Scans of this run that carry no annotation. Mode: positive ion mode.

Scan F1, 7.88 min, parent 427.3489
-----
90.9791|0.014
109.1043|0.013
121.1034|0.012
123.1179|0.014
133.1041|0.013
241.2035|0.013
381.3200|0.030
411.3687|0.018
425.3259|0.013
427.3488|1.000
-----

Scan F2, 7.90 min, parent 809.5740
-----
133.0889|0.017
149.0632|0.008
177.1171|0.007
184.0770|0.021
337.1102|0.007
449.3134|0.008
495.2647|0.007
805.5823|0.011
806.0135|0.006
806.5759|0.019
807.4822|0.010
807.5555|0.041
809.5755|1.000
-----

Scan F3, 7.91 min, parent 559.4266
-----
441.3283|0.015
496.3174|0.012
513.3855|0.013
555.8970|0.012
556.3243|0.014
556.4016|0.082
557.3051|0.029
557.3620|0.071
557.4086|0.169
559.4224|1.000
-----

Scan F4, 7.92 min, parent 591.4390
-----
81.0716|0.012
133.0917|0.011
393.3571|0.013
411.3709|0.984
412.3746|0.321
413.3784|0.044
429.3817|0.042
430.3867|0.014
554.3900|0.011
589.3057|0.013
589.4402|1.000
591.4454|0.064
-----

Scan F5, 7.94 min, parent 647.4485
-----
133.0865|0.009
133.1036|0.008
337.0734|0.011
337.1112|0.117
338.1168|0.031
589.4369|0.017
590.4303|0.012
638.4240|0.009
644.4554|0.078
645.4609|0.077
645.9207|0.025
647.4487|1.000
-----

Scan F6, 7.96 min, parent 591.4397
-----
81.0720|0.010
133.0882|0.011
411.3705|0.349
412.3742|0.144
413.3813|0.028
429.3835|0.012
589.4404|1.000
591.4446|0.063
-----

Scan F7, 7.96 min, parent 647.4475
-----
133.0939|0.017
221.1206|0.015
307.2688|0.030
337.1112|0.179
338.1170|0.025
369.2054|0.012
448.3488|0.019
519.2690|0.019
589.4385|0.020
643.4526|0.014
644.4569|0.173
645.4607|0.118
645.9189|0.021
647.4490|1.000
-----

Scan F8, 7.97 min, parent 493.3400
-----
89.0607|0.037
101.0635|0.018
133.0884|0.045
147.1183|0.022
163.1539|0.015
177.1151|0.029
185.1358|0.015
283.1808|0.022
363.1834|0.037
439.1989|0.045
449.3105|0.038
450.3129|0.020
490.3356|0.022
490.3977|0.025
491.2858|0.018
491.3445|0.069
491.4015|0.029
493.3390|1.000
-----

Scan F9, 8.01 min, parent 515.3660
-----
363.1790|0.020
397.2786|0.018
449.3133|0.017
477.3425|0.092
478.3478|0.037
512.3773|0.028
513.3672|0.111
515.3669|1.000
-----

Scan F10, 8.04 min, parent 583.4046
-----
89.0624|0.009
117.0933|0.011
175.1388|0.007
313.2059|0.010
419.2640|0.008
447.3033|0.007
580.3904|0.010
581.3781|0.009
583.4042|1.000
-----

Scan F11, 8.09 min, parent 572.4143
-----
115.0782|0.144
117.0928|0.491
175.1357|0.175
261.1141|0.121
313.2074|0.193
331.2145|0.268
337.1078|0.203
389.2599|0.399
429.2949|0.176
447.3060|0.281
448.3065|0.114
505.3422|0.246
563.3864|0.231
569.3218|0.541
569.4145|1.000
569.8831|0.121
570.3334|0.310
570.4172|0.585
-----

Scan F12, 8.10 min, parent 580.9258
-----
117.0924|0.922
142.9450|0.243
157.1250|0.312
175.1369|0.447
180.9906|0.495
233.1805|0.362
262.9993|1.000
267.1646|0.219
331.2212|0.436
337.1116|0.239
371.2515|0.245
389.2581|0.393
447.2995|0.683
505.3437|0.438
506.3454|0.236
563.3796|0.297
577.8865|0.239
579.4031|0.291
-----

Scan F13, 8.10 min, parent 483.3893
-----
423.3478|0.043
441.3468|0.060
453.3714|0.058
454.3800|0.059
481.2733|0.445
481.3399|0.130
481.8335|0.045
483.3890|1.000
-----

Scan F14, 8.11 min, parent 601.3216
-----
177.0325|0.034
179.0719|0.121
259.0384|0.117
315.1040|0.328
316.1075|0.066
443.1933|0.023
471.1845|0.112
472.1919|0.024
499.2506|0.089
500.2589|0.030
501.2648|0.058
527.2470|0.127
528.2495|0.055
545.2590|0.153
546.2610|0.043
598.4172|0.021
599.4227|0.174
601.3226|1.000
-----

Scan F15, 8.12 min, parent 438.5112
-----
270.3203|0.016
423.3314|0.028
438.5116|1.000
-----

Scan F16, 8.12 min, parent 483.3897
-----
383.3359|0.085
423.3357|0.126
453.3771|0.119
480.3137|0.069
480.5593|0.073
481.2782|0.765
481.3687|0.246
481.5688|0.082
481.8254|0.072
483.3900|1.000
-----

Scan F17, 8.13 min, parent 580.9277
-----
152.9963|0.058
162.9816|0.061
180.9939|0.444
199.0048|0.103
216.9948|0.088
219.0095|0.094
235.0047|0.371
237.0579|0.083
244.9899|0.188
263.0006|1.000
264.0054|0.068
281.0134|0.049
319.0628|0.145
337.0720|0.039
375.1278|0.038
393.1380|0.054
449.2039|0.063
579.3734|0.047
-----

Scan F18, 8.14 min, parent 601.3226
-----
177.0323|0.031
179.0720|0.125
259.0394|0.166
315.1035|0.395
316.1069|0.058
443.1915|0.039
445.2054|0.020
471.1855|0.081
472.1867|0.025
499.2539|0.119
500.2561|0.038
501.2686|0.041
527.2477|0.143
528.2545|0.047
545.2593|0.157
546.2641|0.045
599.4255|0.040
601.3234|1.000
-----

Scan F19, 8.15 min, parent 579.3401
-----
152.9986|0.096
162.9829|0.067
180.9940|0.509
199.0055|0.107
216.9939|0.058
219.0111|0.075
235.0047|0.438
237.0587|0.097
244.9895|0.169
263.0010|1.000
264.0042|0.098
293.1214|0.041
319.0637|0.169
337.0781|0.054
375.1274|0.054
393.1427|0.046
449.2045|0.058
576.4088|0.047
-----

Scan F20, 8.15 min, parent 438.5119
-----
242.2920|0.022
423.3366|0.057
438.5113|1.000
-----

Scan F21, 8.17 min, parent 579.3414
-----
152.9972|0.062
162.9837|0.085
180.9939|0.550
199.0035|0.086
216.9935|0.090
219.0102|0.088
235.0052|0.346
237.0570|0.097
244.9904|0.172
263.0008|1.000
264.0038|0.109
291.0715|0.047
293.1213|0.044
319.0639|0.147
375.1295|0.048
393.1403|0.061
449.2036|0.070
576.4174|0.047
-----

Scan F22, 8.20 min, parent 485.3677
-----
443.3224|0.016
482.2839|0.020
482.3326|0.015
482.4049|0.022
483.3236|0.033
483.3837|0.067
485.3675|1.000
-----

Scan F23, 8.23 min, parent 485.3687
-----
482.2744|0.075
482.3717|0.045
482.4325|0.045
483.3178|0.091
483.3763|0.102
485.3654|1.000
-----

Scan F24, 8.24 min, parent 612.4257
-----
117.0935|0.014
175.1378|0.007
233.1792|0.008
317.1812|0.008
563.3915|0.008
609.3665|0.016
609.4178|0.036
609.9249|0.034
610.3450|0.007
610.4280|0.016
612.4264|1.000
-----

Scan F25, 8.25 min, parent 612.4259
-----
117.0937|0.012
167.0676|0.006
175.1369|0.015
255.1653|0.006
269.1512|0.005
313.2056|0.009
315.1068|0.005
317.1836|0.006
563.3995|0.007
609.3474|0.008
609.4230|0.031
609.9221|0.018
610.4191|0.010
612.4266|1.000
-----

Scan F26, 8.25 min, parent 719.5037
-----
133.0897|0.011
283.2652|0.010
284.2723|0.016
306.2856|0.013
715.4836|0.008
715.9910|0.022
716.4755|0.465
716.6188|0.008
716.9750|0.400
717.4814|0.171
717.9777|0.064
719.5055|1.000
-----

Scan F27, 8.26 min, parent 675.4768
-----
184.0753|0.012
283.2660|0.011
284.2706|0.015
337.1121|0.033
349.1892|0.008
365.1412|0.051
366.1456|0.010
642.4415|0.011
671.9546|0.015
672.4494|0.116
672.9509|0.044
673.4915|0.092
673.9442|0.011
675.4768|1.000
-----

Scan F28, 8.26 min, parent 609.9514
-----
117.0933|1.000
133.0882|0.205
175.1338|0.520
186.1259|0.307
215.1310|0.392
283.2688|0.317
291.2223|0.296
371.2443|0.261
389.2582|0.381
447.2971|0.267
505.3415|0.488
563.3901|0.203
606.4437|0.301
607.4264|0.760
607.9127|0.213
608.4178|0.973
-----

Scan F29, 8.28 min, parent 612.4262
-----
117.0936|0.016
175.1374|0.014
269.1404|0.006
283.2688|0.009
315.1012|0.007
447.2983|0.006
609.4274|0.017
609.9227|0.007
610.4243|0.006
612.4266|1.000
-----

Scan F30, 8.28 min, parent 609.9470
-----
89.0605|0.265
117.0948|1.000
157.1060|0.312
175.1346|0.696
186.1279|0.244
215.1335|0.528
233.1775|0.306
283.2670|0.504
313.2044|0.425
331.2159|0.291
337.1138|0.280
371.2450|0.231
389.2584|0.651
447.2969|0.564
505.3439|0.284
563.3917|0.250
607.4198|0.675
608.4034|0.584
-----

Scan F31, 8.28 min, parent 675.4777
-----
284.2713|0.014
337.1080|0.024
365.1458|0.093
366.1447|0.018
671.9618|0.019
672.4498|0.636
672.8312|0.012
672.9487|0.545
673.4532|0.263
673.9530|0.106
675.4789|1.000
-----

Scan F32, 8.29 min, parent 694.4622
-----
89.0622|0.025
133.0880|0.045
144.0802|0.049
496.3446|0.025
691.5104|1.000
692.4708|0.254
692.5099|0.434
692.9108|0.026
694.4623|0.986
-----

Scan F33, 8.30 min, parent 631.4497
-----
158.9656|0.012
226.9540|0.015
283.2706|0.013
284.2713|0.010
359.2227|0.014
628.3617|0.011
628.4221|0.143
628.9236|0.113
629.3040|0.010
629.3475|0.010
629.4366|0.078
629.4659|0.098
629.9135|0.024
631.4506|1.000
-----

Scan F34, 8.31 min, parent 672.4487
-----
133.0893|0.058
144.0769|0.019
177.1143|0.030
283.2690|0.092
284.2766|0.023
333.1912|0.020
421.2451|0.021
505.3060|0.032
668.9343|0.020
669.4461|0.057
669.6808|0.018
670.4492|0.064
670.9481|0.040
672.4505|1.000
-----

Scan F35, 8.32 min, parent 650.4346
-----
89.0613|0.019
133.0868|0.024
337.1099|0.427
338.1129|0.072
339.1001|0.024
357.2836|0.023
377.2230|0.023
505.2985|0.022
519.2634|0.044
612.4244|0.097
612.9287|0.109
613.4284|0.052
613.9312|0.038
647.4819|0.756
648.3436|0.023
648.4375|0.324
648.4837|0.277
650.4333|1.000
-----

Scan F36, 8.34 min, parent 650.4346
-----
133.0873|0.032
309.2810|0.029
333.1988|0.030
337.1104|1.000
338.1158|0.169
519.2656|0.046
535.3497|0.030
612.4255|0.121
612.9290|0.141
613.4324|0.044
646.9312|0.036
647.4263|0.094
647.4802|0.577
648.4396|0.536
648.4896|0.202
650.4342|0.910
-----

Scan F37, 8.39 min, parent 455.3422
-----
149.1393|0.040
437.3569|0.040
452.5268|0.192
453.3455|0.039
453.5344|0.106
455.3437|1.000
-----

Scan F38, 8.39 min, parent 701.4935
-----
184.0804|0.014
226.9559|0.034
310.2886|0.011
698.4154|0.016
698.4810|0.015
698.9379|0.009
699.4951|0.020
701.4933|1.000
-----

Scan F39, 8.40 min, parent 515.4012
-----
252.9400|0.032
477.3433|0.045
495.3594|0.027
513.3578|0.112
515.4020|1.000
-----

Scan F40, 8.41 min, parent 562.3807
-----
101.0618|0.054
133.0879|0.050
144.0802|0.019
226.9554|0.039
519.3088|0.020
559.1472|0.022
559.4228|0.164
560.3898|0.041
560.4329|0.064
560.8792|0.028
562.3796|1.000
-----

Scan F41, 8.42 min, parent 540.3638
-----
89.0630|0.037
133.0898|0.042
142.9430|0.028
144.0823|0.028
184.8945|0.037
200.9563|0.030
497.2838|0.028
537.2988|0.042
537.6295|0.043
538.2927|0.039
538.3694|0.047
540.3658|1.000
-----

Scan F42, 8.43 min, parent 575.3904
-----
101.0622|0.045
149.1339|0.027
261.1160|0.034
337.1115|0.053
365.1409|0.030
406.7271|0.022
540.3674|0.112
540.8646|0.038
541.3699|0.025
572.3657|0.022
572.4213|0.030
572.7099|0.023
573.1851|0.049
573.3683|0.069
573.4222|0.067
573.8561|0.027
575.3900|1.000
-----

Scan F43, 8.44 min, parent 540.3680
-----
133.0916|0.046
144.0800|0.036
177.1169|0.030
200.9558|0.040
497.2867|0.034
537.3783|0.044
537.4543|0.055
537.8407|0.028
538.3670|0.068
538.4309|0.028
540.3669|1.000
-----

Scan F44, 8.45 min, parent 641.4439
-----
117.0929|0.013
305.1636|0.027
389.2602|0.009
447.3106|0.009
630.9232|0.007
638.4332|0.018
638.9276|0.018
639.3953|0.020
639.4482|0.016
639.9025|0.008
641.4462|1.000
-----

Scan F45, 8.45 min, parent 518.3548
-----
133.0869|0.052
177.1132|0.040
295.1903|0.041
515.3405|0.049
515.3904|0.151
516.3552|0.423
516.8524|0.132
518.3541|1.000
-----

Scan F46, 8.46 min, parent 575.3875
-----
95.0884|0.026
101.0645|0.047
261.1145|0.056
337.1108|0.112
406.2215|0.057
540.8635|0.030
572.4160|0.044
573.4156|0.092
575.3884|1.000
-----

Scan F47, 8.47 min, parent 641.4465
-----
117.0926|0.012
175.1368|0.016
305.1595|0.010
389.2578|0.007
447.3016|0.006
621.4321|0.006
638.4211|0.005
639.4105|0.012
639.4580|0.011
639.9155|0.007
641.4471|1.000
-----

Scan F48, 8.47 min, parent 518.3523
-----
90.9790|0.052
515.3981|0.110
516.3544|1.000
518.3538|0.859
-----

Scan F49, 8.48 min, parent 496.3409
-----
90.9746|0.048
158.9670|0.171
163.1558|0.041
226.9561|0.089
494.3492|0.052
494.4955|0.044
494.5744|1.000
496.3389|0.603
-----

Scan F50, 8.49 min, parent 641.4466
-----
117.0941|0.010
175.1388|0.007
233.1788|0.007
305.1646|0.008
389.2538|0.007
447.2995|0.007
563.3878|0.005
621.4252|0.005
639.4506|0.007
641.4464|1.000
-----

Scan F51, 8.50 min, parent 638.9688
-----
117.0935|0.993
157.1266|0.467
175.1360|1.000
186.1291|0.254
233.1829|0.415
313.2063|0.348
371.2452|0.252
389.2593|0.603
447.2916|0.573
448.3095|0.477
505.3402|0.511
563.3909|0.417
621.4340|0.669
622.4264|0.304
635.7456|0.277
636.4288|0.257
637.4186|0.973
-----

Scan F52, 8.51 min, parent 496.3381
-----
90.9785|0.035
158.9690|0.102
226.9558|0.079
493.3299|0.044
494.5129|0.042
494.5751|1.000
496.3405|0.232
-----

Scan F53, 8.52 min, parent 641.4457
-----
117.0936|0.012
175.1350|0.007
305.1612|0.008
389.2589|0.008
447.2990|0.009
505.3442|0.007
563.3886|0.007
621.4278|0.007
641.4467|1.000
-----

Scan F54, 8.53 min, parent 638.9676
-----
117.0934|0.465
157.1136|0.300
175.1362|0.734
186.1301|0.427
233.1808|0.391
305.1628|0.210
313.2024|0.381
331.2135|0.437
389.2593|0.726
447.3015|0.863
505.3426|1.000
563.3862|0.692
621.4307|0.523
622.4246|0.228
635.4282|0.286
636.4217|0.237
636.5062|0.242
637.4181|0.521
-----

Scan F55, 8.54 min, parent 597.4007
-----
87.0458|0.025
259.1177|0.032
261.1371|0.077
262.1399|0.029
574.3980|0.056
574.8966|0.035
594.3987|0.032
595.3717|0.081
597.4011|1.000
-----

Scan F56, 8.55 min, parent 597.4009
-----
259.1176|0.065
261.1349|0.126
574.3961|0.054
574.8967|0.045
594.4124|0.036
595.3511|0.038
595.4005|0.082
595.8750|0.042
597.4017|1.000
-----

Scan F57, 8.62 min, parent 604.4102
-----
101.0628|0.041
365.1515|0.039
428.2395|0.045
601.4387|0.117
601.9118|0.043
602.4516|0.036
602.9042|0.039
604.4088|1.000
-----

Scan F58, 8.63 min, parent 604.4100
-----
101.0618|0.040
365.1444|0.034
428.2365|0.038
428.7430|0.031
601.3853|0.039
601.4238|0.043
602.4201|0.025
604.4109|1.000
-----

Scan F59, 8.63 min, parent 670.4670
-----
184.0768|0.024
233.1777|0.019
337.1124|0.020
389.2568|0.024
406.2193|0.020
476.3782|0.026
494.2838|0.020
622.0370|0.027
667.3925|0.036
667.4554|0.037
667.5216|0.038
667.9140|0.022
668.4037|0.027
668.4534|0.039
668.9522|0.025
670.4677|1.000
-----

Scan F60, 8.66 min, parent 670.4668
-----
117.0934|0.011
158.9670|0.011
175.1363|0.012
226.9554|0.017
389.2580|0.007
447.2985|0.008
494.3024|0.008
622.0316|0.008
640.4319|0.007
667.4022|0.011
667.4622|0.012
667.5250|0.020
668.4539|0.020
670.4689|1.000
-----

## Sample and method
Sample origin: Homo sapiens
Instrument: impact
Study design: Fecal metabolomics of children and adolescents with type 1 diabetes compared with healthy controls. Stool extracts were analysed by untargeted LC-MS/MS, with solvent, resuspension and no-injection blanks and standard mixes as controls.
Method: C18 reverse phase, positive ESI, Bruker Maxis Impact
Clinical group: healthy
Material: feces
Extract: methanol-water (1:1)
Dataset: SEED Grants - - Fecal
